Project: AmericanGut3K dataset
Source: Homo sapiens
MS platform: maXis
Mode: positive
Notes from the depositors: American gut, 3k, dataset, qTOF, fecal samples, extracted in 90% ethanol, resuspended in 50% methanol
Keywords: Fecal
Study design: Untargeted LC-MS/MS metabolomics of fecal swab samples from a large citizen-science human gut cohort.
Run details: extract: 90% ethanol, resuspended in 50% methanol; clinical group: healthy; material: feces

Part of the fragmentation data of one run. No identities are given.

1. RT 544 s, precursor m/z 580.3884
<peaks>
> peak 98.982 62
> peak 186.120 89
> peak 215.141 124
> peak 260.255 64
> peak 279.228 68
> peak 282.283 109
> peak 325.287 69
> peak 341.311 62
> peak 371.236 56
> peak 405.368 68
> peak 532.667 59
> peak 543.483 90
> peak 559.472 125
> peak 561.485 151
> peak 563.492 57
> peak 578.437 87
> peak 578.495 90
> peak 580.389 1000
</peaks>

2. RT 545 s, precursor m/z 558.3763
<peaks>
> peak 83.045 109
> peak 123.089 139
> peak 124.085 1000
> peak 125.091 125
> peak 126.070 158
> peak 163.149 145
> peak 265.247 155
> peak 284.260 99
> peak 293.244 96
> peak 435.359 139
> peak 465.948 92
> peak 466.285 106
> peak 520.445 102
> peak 541.459 182
> peak 555.440 119
> peak 555.502 142
> peak 556.431 172
> peak 558.378 825
</peaks>

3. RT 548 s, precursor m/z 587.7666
<peaks>
> peak 102.067 122
> peak 108.083 91
> peak 115.072 156
> peak 117.090 1000
> peak 137.101 91
> peak 146.117 91
> peak 157.104 151
> peak 175.131 500
> peak 176.137 114
> peak 185.099 91
> peak 204.151 125
> peak 233.165 188
> peak 307.295 88
> peak 318.258 111
> peak 558.022 94
> peak 585.392 207
> peak 585.492 202
> peak 586.071 142
</peaks>

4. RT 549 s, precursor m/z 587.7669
<peaks>
> peak 99.081 302
> peak 101.097 170
> peak 108.084 183
> peak 115.074 472
> peak 117.090 1000
> peak 133.086 149
> peak 151.084 157
> peak 157.113 187
> peak 175.133 617
> peak 176.135 391
> peak 202.173 183
> peak 204.147 485
> peak 262.174 162
> peak 349.258 149
> peak 352.242 187
> peak 585.395 332
> peak 585.877 174
> peak 586.049 183
</peaks>

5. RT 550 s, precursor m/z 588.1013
<peaks>
> peak 75.040 135
> peak 79.065 139
> peak 87.043 184
> peak 117.088 1000
> peak 119.098 147
> peak 175.128 657
> peak 176.130 159
> peak 204.150 208
> peak 233.168 139
> peak 252.262 118
> peak 291.212 106
> peak 350.255 143
> peak 352.248 229
> peak 353.258 204
> peak 367.265 159
> peak 584.743 135
> peak 585.392 433
> peak 586.237 114
</peaks>

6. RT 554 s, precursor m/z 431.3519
<peaks>
> peak 98.983 1000
> peak 137.057 76
> peak 149.062 60
> peak 151.072 123
> peak 161.056 44
> peak 163.109 58
> peak 165.053 55
> peak 165.092 152
> peak 167.068 214
> peak 191.103 44
> peak 193.082 70
> peak 207.098 58
> peak 215.184 41
> peak 249.190 51
> peak 415.332 66
> peak 429.309 91
> peak 429.377 252
> peak 431.354 518
</peaks>

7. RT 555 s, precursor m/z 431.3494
<peaks>
> peak 98.983 1000
> peak 116.990 57
> peak 123.121 64
> peak 137.059 46
> peak 161.099 112
> peak 163.145 38
> peak 164.122 46
> peak 165.088 61
> peak 167.068 240
> peak 177.066 42
> peak 177.163 38
> peak 189.085 48
> peak 267.177 91
> peak 403.334 56
> peak 413.342 50
> peak 429.294 65
> peak 429.371 137
> peak 431.354 604
</peaks>

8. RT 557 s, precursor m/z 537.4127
<peaks>
> peak 101.068 47
> peak 102.065 21
> peak 117.089 21
> peak 162.087 20
> peak 250.249 20
> peak 259.203 20
> peak 276.198 21
> peak 281.292 35
> peak 282.276 133
> peak 294.240 23
> peak 299.303 19
> peak 320.384 29
> peak 330.297 33
> peak 416.235 23
> peak 422.781 22
> peak 475.290 23
> peak 535.299 23
> peak 537.416 1000
</peaks>

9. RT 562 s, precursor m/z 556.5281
<peaks>
> peak 124.086 55
> peak 266.281 46
> peak 270.275 87
> peak 272.259 39
> peak 282.280 34
> peak 284.293 159
> peak 288.287 36
> peak 326.311 38
> peak 520.502 51
> peak 521.503 41
> peak 536.503 212
> peak 537.508 103
> peak 538.521 607
> peak 539.518 190
> peak 540.531 43
> peak 554.458 43
> peak 554.518 359
> peak 556.532 1000
</peaks>

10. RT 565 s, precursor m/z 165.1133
<peaks>
> peak 124.084 1000
> peak 125.054 62
> peak 125.077 56
> peak 148.086 223
</peaks>

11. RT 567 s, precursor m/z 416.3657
<peaks>
> peak 119.084 70
> peak 124.083 75
> peak 150.066 75
> peak 151.073 681
> peak 152.079 140
> peak 159.077 56
> peak 177.090 261
> peak 191.107 268
> peak 205.124 48
> peak 257.190 63
> peak 292.228 46
> peak 332.219 46
> peak 383.258 58
> peak 400.229 60
> peak 401.258 48
> peak 414.298 75
> peak 414.421 68
> peak 416.363 1000
</peaks>

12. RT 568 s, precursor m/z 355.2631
<peaks>
> peak 103.072 78
> peak 119.086 120
> peak 125.098 90
> peak 129.070 87
> peak 132.086 99
> peak 133.096 120
> peak 145.091 78
> peak 147.111 235
> peak 165.087 84
> peak 169.092 81
> peak 173.132 96
> peak 187.145 81
> peak 190.116 78
> peak 204.967 90
> peak 207.129 175
> peak 211.155 84
> peak 353.194 130
> peak 355.265 1000
</peaks>

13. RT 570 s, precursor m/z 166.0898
<peaks>
> peak 84.041 71
> peak 103.050 27
> peak 107.061 34
> peak 120.086 30
> peak 123.082 46
> peak 124.085 1000
> peak 125.068 143
> peak 125.085 130
> peak 126.131 34
> peak 148.085 117
> peak 149.070 41
> peak 150.067 30
</peaks>

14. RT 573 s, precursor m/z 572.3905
<peaks>
> peak 145.087 101
> peak 215.170 108
> peak 267.293 78
> peak 282.111 78
> peak 311.301 81
> peak 371.226 78
> peak 427.258 81
> peak 552.534 155
> peak 553.544 88
> peak 567.868 101
> peak 569.330 139
> peak 569.443 81
> peak 569.528 81
> peak 570.278 108
> peak 570.309 162
> peak 570.403 74
> peak 570.565 149
> peak 572.387 1000
</peaks>

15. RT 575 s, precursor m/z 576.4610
<peaks>
> peak 101.070 86
> peak 132.096 97
> peak 139.059 93
> peak 144.079 80
> peak 205.159 90
> peak 205.194 97
> peak 227.206 90
> peak 271.311 114
> peak 309.145 86
> peak 310.284 86
> peak 447.945 90
> peak 517.435 111
> peak 518.440 97
> peak 535.519 90
> peak 572.850 111
> peak 573.354 138
> peak 573.379 142
> peak 576.463 1000
</peaks>

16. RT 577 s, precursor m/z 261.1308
<peaks>
> peak 216.035 67
> peak 220.176 55
> peak 261.131 1000
</peaks>

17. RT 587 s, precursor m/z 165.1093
<peaks>
> peak 81.073 88
> peak 83.050 58
> peak 106.063 98
> peak 107.058 69
> peak 109.074 58
> peak 123.088 61
> peak 124.084 1000
> peak 126.082 56
> peak 148.087 271
> peak 165.113 852
</peaks>

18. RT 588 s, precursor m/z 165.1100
<peaks>
> peak 82.885 57
> peak 83.062 152
> peak 110.061 61
> peak 122.056 61
> peak 124.085 1000
> peak 125.070 85
> peak 125.092 71
> peak 132.062 63
> peak 148.084 132
> peak 165.111 634
</peaks>

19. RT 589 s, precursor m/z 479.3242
<peaks>
> peak 98.982 232
> peak 116.992 65
> peak 124.939 155
> peak 181.048 73
> peak 223.207 48
> peak 267.170 133
> peak 284.328 58
> peak 311.139 121
> peak 363.265 39
> peak 433.025 85
> peak 435.363 70
> peak 465.388 51
> peak 476.315 63
> peak 477.280 46
> peak 479.325 1000
</peaks>

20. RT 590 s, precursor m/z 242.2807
<peaks>
> peak 85.098 114
> peak 137.092 51
> peak 160.080 49
> peak 199.095 59
> peak 225.093 37
> peak 242.284 1000
</peaks>

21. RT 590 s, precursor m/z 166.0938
<peaks>
> peak 83.062 25
> peak 84.034 38
> peak 123.080 28
> peak 124.086 759
> peak 125.082 78
> peak 140.843 26
> peak 147.095 40
> peak 148.091 23
> peak 150.063 52
> peak 150.108 37
> peak 166.097 1000
</peaks>

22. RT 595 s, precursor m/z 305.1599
<peaks>
> peak 91.054 548
> peak 212.239 1000
> peak 237.135 183
> peak 303.084 200
> peak 303.332 191
</peaks>

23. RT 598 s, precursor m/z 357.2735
<peaks>
> peak 99.054 80
> peak 121.098 61
> peak 135.110 61
> peak 137.129 58
> peak 147.108 63
> peak 159.115 68
> peak 187.148 73
> peak 189.169 63
> peak 195.145 83
> peak 196.076 63
> peak 201.168 124
> peak 202.177 90
> peak 243.218 61
> peak 247.167 61
> peak 249.187 61
> peak 355.170 80
> peak 355.258 85
> peak 357.277 1000
</peaks>

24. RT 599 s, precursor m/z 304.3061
<peaks>
> peak 91.048 602
> peak 104.007 277
> peak 124.070 313
> peak 154.064 325
> peak 168.038 253
> peak 190.019 253
> peak 196.174 361
> peak 205.838 229
> peak 212.240 1000
> peak 263.242 337
</peaks>

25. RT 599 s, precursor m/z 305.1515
<peaks>
> peak 91.053 112
> peak 147.013 33
> peak 170.034 45
> peak 190.018 40
> peak 190.095 28
> peak 191.017 45
> peak 212.240 75
> peak 219.176 45
> peak 227.142 26
> peak 234.099 43
> peak 303.106 28
> peak 303.134 33
> peak 305.155 1000
</peaks>

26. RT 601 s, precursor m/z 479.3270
<peaks>
> peak 98.983 220
> peak 124.932 40
> peak 170.029 47
> peak 207.799 60
> peak 247.956 42
> peak 260.970 36
> peak 276.943 36
> peak 311.127 43
> peak 331.900 43
> peak 387.402 34
> peak 435.351 42
> peak 435.920 36
> peak 460.822 34
> peak 463.459 36
> peak 476.394 33
> peak 479.323 1000
</peaks>

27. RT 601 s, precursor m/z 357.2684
<peaks>
> peak 99.043 516
> peak 121.098 484
> peak 147.113 242
> peak 159.112 663
> peak 161.131 537
> peak 163.115 379
> peak 172.083 263
> peak 174.131 221
> peak 187.141 316
> peak 201.165 211
> peak 215.184 789
> peak 233.157 358
> peak 249.185 263
> peak 252.239 326
> peak 271.139 263
> peak 275.202 316
> peak 319.239 253
> peak 355.244 1000
</peaks>

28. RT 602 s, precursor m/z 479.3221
<peaks>
> peak 85.092 98
> peak 98.983 161
> peak 124.936 80
> peak 181.135 36
> peak 244.081 53
> peak 311.136 98
> peak 408.983 29
> peak 411.194 36
> peak 414.221 29
> peak 431.349 38
> peak 435.354 36
> peak 436.350 36
> peak 450.035 40
> peak 476.286 36
> peak 479.322 1000
</peaks>

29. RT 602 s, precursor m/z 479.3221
<peaks>
> peak 98.982 26
> peak 124.938 53
> peak 153.161 28
> peak 198.935 26
> peak 242.151 37
> peak 268.167 28
> peak 301.233 24
> peak 311.132 39
> peak 411.243 25
> peak 420.241 28
> peak 431.262 22
> peak 431.354 25
> peak 434.778 17
> peak 436.012 20
> peak 441.321 25
> peak 463.032 25
> peak 479.322 1000
</peaks>

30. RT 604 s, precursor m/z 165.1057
<peaks>
> peak 83.061 119
> peak 123.091 45
> peak 124.035 99
> peak 124.086 1000
> peak 125.069 43
> peak 125.081 53
> peak 148.086 96
> peak 149.078 56
> peak 150.112 58
</peaks>

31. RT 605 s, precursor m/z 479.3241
<peaks>
> peak 89.056 43
> peak 90.975 30
> peak 98.983 88
> peak 124.081 33
> peak 167.056 31
> peak 168.035 37
> peak 232.960 33
> peak 242.931 47
> peak 297.089 37
> peak 311.135 36
> peak 431.356 51
> peak 432.358 33
> peak 433.234 28
> peak 435.356 36
> peak 436.030 28
> peak 476.307 31
> peak 477.051 37
> peak 479.324 1000
</peaks>

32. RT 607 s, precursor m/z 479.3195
<peaks>
> peak 85.101 38
> peak 98.979 36
> peak 124.937 83
> peak 246.043 34
> peak 254.046 40
> peak 254.282 38
> peak 265.145 60
> peak 283.169 40
> peak 289.067 41
> peak 311.136 86
> peak 357.273 64
> peak 370.803 38
> peak 421.180 36
> peak 432.360 36
> peak 446.444 36
> peak 459.287 50
> peak 477.462 60
> peak 479.324 1000
</peaks>

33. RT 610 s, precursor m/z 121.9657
<peaks>
> peak 105.068 106
> peak 121.965 1000
</peaks>

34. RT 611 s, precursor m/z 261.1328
<peaks>
> peak 103.010 38
> peak 121.038 38
> peak 132.990 46
> peak 147.997 44
> peak 161.100 42
> peak 166.111 40
> peak 200.197 46
> peak 202.154 54
> peak 261.131 1000
</peaks>

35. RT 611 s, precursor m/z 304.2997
<peaks>
> peak 91.053 187
> peak 121.043 109
> peak 147.015 76
> peak 168.036 93
> peak 170.024 66
> peak 175.036 58
> peak 189.095 43
> peak 190.019 136
> peak 194.889 58
> peak 212.237 151
> peak 213.237 51
> peak 213.875 40
> peak 217.116 63
> peak 219.140 73
> peak 302.129 53
> peak 302.298 51
> peak 304.302 1000
</peaks>

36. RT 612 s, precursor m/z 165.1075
<peaks>
> peak 83.060 91
> peak 84.048 33
> peak 107.062 67
> peak 108.078 45
> peak 124.085 703
> peak 125.073 106
> peak 141.063 54
> peak 148.084 89
> peak 165.110 1000
</peaks>

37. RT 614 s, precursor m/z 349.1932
<peaks>
> peak 150.096 875
> peak 233.147 844
> peak 347.129 1000
</peaks>

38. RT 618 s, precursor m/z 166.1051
<peaks>
> peak 83.058 62
> peak 84.041 55
> peak 84.058 45
> peak 85.043 43
> peak 118.004 66
> peak 123.080 32
> peak 124.086 1000
> peak 125.086 166
> peak 148.085 54
> peak 149.084 23
> peak 151.007 21
</peaks>

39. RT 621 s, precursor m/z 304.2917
<peaks>
> peak 91.049 524
> peak 104.006 524
> peak 147.015 537
> peak 154.098 390
> peak 190.019 1000
> peak 212.237 975
> peak 213.247 512
> peak 213.972 280
> peak 236.072 232
> peak 302.179 256
> peak 302.307 354
</peaks>

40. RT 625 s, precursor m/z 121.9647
<peaks>
> peak 83.060 112
> peak 98.946 60
> peak 103.955 86
> peak 107.056 93
> peak 121.965 1000
</peaks>

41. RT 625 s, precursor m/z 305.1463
<peaks>
> peak 91.051 276
> peak 113.058 285
> peak 126.129 155
> peak 138.096 250
> peak 151.011 276
> peak 168.037 690
> peak 170.026 422
> peak 190.017 207
> peak 212.231 371
> peak 213.235 276
> peak 217.115 181
> peak 249.249 190
> peak 261.986 190
> peak 302.109 276
> peak 303.143 1000
> peak 303.307 172
</peaks>

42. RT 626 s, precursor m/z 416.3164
<peaks>
> peak 76.038 96
> peak 123.117 113
> peak 135.116 104
> peak 140.061 76
> peak 155.957 62
> peak 158.079 104
> peak 213.170 93
> peak 216.187 62
> peak 241.195 141
> peak 281.235 104
> peak 320.224 164
> peak 323.264 65
> peak 341.279 124
> peak 370.966 141
> peak 388.326 85
> peak 414.280 62
> peak 414.325 73
> peak 416.319 1000
</peaks>

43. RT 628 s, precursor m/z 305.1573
<peaks>
> peak 107.969 60
> peak 152.001 42
> peak 168.038 121
> peak 169.026 43
> peak 212.228 103
> peak 243.094 38
> peak 259.013 36
> peak 303.124 129
> peak 303.169 83
> peak 303.310 45
> peak 305.157 1000
</peaks>

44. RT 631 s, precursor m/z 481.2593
<peaks>
> peak 124.933 125
> peak 142.947 105
> peak 233.157 109
> peak 246.112 89
> peak 313.156 64
> peak 361.201 109
> peak 392.103 80
> peak 400.999 70
> peak 408.290 51
> peak 414.959 70
> peak 435.361 77
> peak 479.246 102
> peak 479.324 1000
> peak 479.525 86
> peak 481.262 489
</peaks>
